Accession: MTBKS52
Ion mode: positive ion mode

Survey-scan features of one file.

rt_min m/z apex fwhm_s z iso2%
14.86 578.196 2.2e1 7 - -
14.86 622.634 2.2e1 5 - -
14.87 265.247 3.0e1 4 - -
14.87 512.524 2.2e1 5 - -
14.87 524.516 2.9e1 9 - -
14.88 600.415 4.3e1 5 - -
14.88 641.139 2.8e1 5 - -
14.88 480.453 2.7e1 11 - -
14.88 450.273 2.6e1 5 - -
14.88 526.525 2.3e1 3 - -
14.89 617.417 3.3e1 7 - -
14.89 636.640 2.7e1 5 - -
14.89 682.156 2.1e1 4 - -
14.91 574.535 2.2e1 4 - -
14.92 145.955 3.5e1 8 - -
14.92 687.135 3.4e1 11 1 56
14.92 544.204 3.0e1 6 - -
14.92 506.466 2.6e1 10 - -
14.92 484.485 2.4e1 23 - -
14.93 449.262 7.8e1 18 - -
14.93 599.411 3.5e1 6 - -
14.93 485.283 8.2e1 20 - -
14.93 304.976 4.3e1 6 - -
14.93 508.482 3.4e1 7 - -
14.94 144.983 2.8e1 7 - -
14.94 608.600 2.5e1 7 - -
14.94 643.117 2.3e1 9 - -
14.95 454.419 3.6e1 2 - -
14.95 682.149 2.6e1 9 - -
14.96 566.566 3.7e1 5 - -
14.96 600.410 3.2e1 7 - -
14.96 676.671 2.0e1 18 - -
14.97 576.542 3.1e1 13 - -
14.97 709.117 2.0e1 7 - -
14.98 622.617 3.6e1 6 - -
14.98 729.642 3.5e1 5 1 -
14.98 548.513 3.4e1 8 - -
14.98 271.089 3.2e1 3 - -
14.98 245.878 3.1e1 6 - -
14.98 520.482 3.1e1 5 - -
14.98 588.547 2.3e1 10 - -
14.98 632.607 2.2e1 11 - -
14.98 582.582 2.1e1 7 - -
14.98 141.983 7.5e1 10 - -
14.98 145.957 3.7e1 4 - -
14.98 335.164 3.5e1 4 - -
14.98 831.509 3.0e1 4 - -
14.98 245.225 2.9e1 3 - -
14.98 341.159 2.9e1 3 - -
14.98 615.397 2.2e1 5 - -
14.98 537.510 2.2e1 5 - -
14.98 228.199 2.0e1 3 - -
14.99 263.238 8.9e1 4 - -
14.99 140.995 6.1e1 11 - -
14.99 510.503 3.7e1 7 - -
14.99 482.468 3.1e1 10 - -
14.99 580.210 2.8e1 10 - -
14.99 468.277 2.6e1 14 - -
15.00 529.246 6.1e1 9 - -
15.00 641.117 3.0e1 6 - -
15.01 117.961 2.9e1 26 - -
15.01 606.581 2.5e1 5 - -
15.01 660.630 2.2e1 4 - -
15.02 543.200 7.8e1 22 - -
15.02 737.472 5.2e1 9 - -
15.02 337.323 5.1e1 4 - -
15.02 580.577 3.6e1 14 - -
15.02 496.476 3.5e1 7 - -
15.02 627.335 3.2e1 5 - -
15.02 648.630 2.7e1 8 - -
15.02 540.192 2.3e1 4 - -
15.03 992.567 2.7e1 5 - -
15.03 544.193 2.6e1 5 - -
15.03 457.228 2.2e1 4 - -
15.03 244.886 2.2e1 5 - -
15.03 715.203 2.0e1 6 - -
15.03 598.444 3.2e1 4 - -
15.03 546.487 2.9e1 5 - -
15.03 271.096 2.4e1 3 - -
15.03 100.956 2.1e1 13 - -
15.04 245.882 4.1e1 15 - -
15.04 510.494 3.5e1 3 - -
15.04 709.132 2.2e1 5 - -
15.05 622.273 5.0e1 4 - -
15.05 643.246 4.3e1 3 - -
15.05 522.508 2.9e1 10 - -
15.05 599.422 2.7e1 3 - -
15.05 646.614 2.5e1 4 - -
15.05 448.253 2.3e1 5 - -
15.05 110.017 2.1e1 12 - -
15.06 540.548 3.1e1 7 - -
15.06 156.989 2.5e1 11 - -
15.06 552.430 2.2e1 4 - -
15.07 621.270 7.5e1 4 - -
15.07 730.507 4.8e1 7 - -
15.07 551.428 3.5e1 6 - -
15.07 554.569 3.3e1 4 - -
15.07 114.013 3.2e1 6 - -
15.07 714.493 3.1e1 7 - -
15.07 559.389 2.5e1 4 - -
15.08 533.425 8.5e1 7 - -
15.08 243.882 8.2e1 10 - -
15.08 115.965 6.7e1 32 - -
15.08 991.545 5.7e1 27 - -
15.08 560.518 2.8e1 8 - -
15.08 1013.535 2.6e1 4 - -
15.08 544.485 2.4e1 8 1 -
15.08 684.142 2.3e1 9 - -
15.09 291.267 5.6e1 4 - -
15.09 145.955 4.6e1 5 - -
15.09 524.511 3.6e1 6 - -
15.09 590.557 3.5e1 7 - -
15.09 618.596 3.1e1 9 - -
15.09 624.628 3.0e1 4 1 -
15.09 506.468 2.7e1 4 - -
15.09 545.207 2.4e1 10 - -
15.09 976.565 5.6e1 11 - -
15.09 142.991 4.0e1 18 - -
15.09 552.547 3.8e1 15 1 -
15.09 620.609 3.6e1 9 - -
15.09 970.592 3.1e1 6 - -
15.09 616.569 2.5e1 3 - -
15.09 453.783 2.4e1 7 - -
15.10 542.205 5.8e1 27 - -
15.10 548.512 3.9e1 4 - -
15.10 509.279 3.8e1 4 - -
15.10 641.133 3.2e1 6 - -
15.10 773.514 3.1e1 6 1 -
15.10 611.467 2.9e1 4 - -
15.10 532.475 2.4e1 10 - -
15.10 993.553 2.1e1 4 - -
15.11 543.204 7.8e1 7 1 -
15.11 100.011 6.2e1 39 - -
15.11 733.445 5.4e1 6 - -
15.11 969.564 3.5e1 14 - -
15.11 554.434 3.3e1 5 - -
15.11 540.541 3.2e1 5 - -
15.11 614.550 2.2e1 5 - -
15.11 687.142 2.2e1 4 - -
15.12 526.524 3.3e1 6 - -
15.12 568.580 3.0e1 9 - -
15.12 270.277 2.4e1 5 - -
15.13 580.205 3.1e1 10 - -
15.13 662.644 3.0e1 8 - -
15.13 644.608 2.9e1 5 - -
15.13 554.424 2.9e1 6 - -
15.13 239.234 2.7e1 5 - -
15.13 579.565 2.3e1 8 - -
15.13 509.491 2.2e1 6 - -
15.14 646.621 3.3e1 11 - -
15.14 610.628 2.5e1 4 - -
15.14 114.013 2.3e1 5 - -
15.14 608.594 4.4e1 4 - -
15.14 304.968 3.4e1 8 - -
15.14 100.959 2.8e1 20 - -
15.14 582.224 2.6e1 3 - -
15.14 156.991 2.5e1 6 - -
15.14 602.562 2.4e1 4 - -
15.14 256.912 2.1e1 9 - -
15.15 566.568 4.1e1 8 - -
15.15 582.583 3.8e1 10 - -
15.15 498.500 2.9e1 14 - -
15.15 647.423 2.3e1 4 - -
15.16 243.885 8.2e1 12 - -
15.16 186.981 5.8e1 27 - -
15.16 678.472 4.7e1 3 - -
15.16 142.988 4.5e1 4 - -
15.16 101.506 4.2e1 36 - -
15.16 101.009 4.0e1 31 - -
15.16 465.257 3.2e1 6 - -
15.16 638.643 3.0e1 4 - -
15.16 593.579 2.9e1 14 - -
15.16 546.501 2.9e1 2 - -
15.17 538.531 4.1e1 10 - -
15.17 509.272 4.0e1 7 - -
15.17 608.607 3.9e1 11 - -
15.17 447.246 2.7e1 8 - -
15.18 617.417 7.9e1 4 - -
15.18 515.355 6.6e1 3 - -
15.18 600.414 6.2e1 5 - -
15.18 592.578 4.2e1 22 - -
15.18 872.495 4.1e1 4 - -
15.18 616.579 2.8e1 6 - -
15.18 650.645 2.7e1 7 - -
15.18 674.655 2.7e1 3 - -
15.18 687.131 2.1e1 7 - -
15.19 165.992 5.9e1 15 - -
15.19 562.534 4.6e1 16 1 -
15.19 633.411 3.5e1 3 1 -
15.19 831.502 2.4e1 5 - -
15.19 616.402 2.4e1 5 - -
15.19 621.624 2.3e1 3 - -
15.19 711.128 2.1e1 6 - -
15.20 871.503 7.1e1 4 - -
15.20 543.201 6.7e1 13 - -
15.20 550.531 5.7e1 5 - -
15.20 578.563 4.2e1 21 - -
15.20 606.591 4.2e1 10 1 -
15.20 588.544 3.1e1 9 - -
15.20 572.507 2.3e1 5 - -
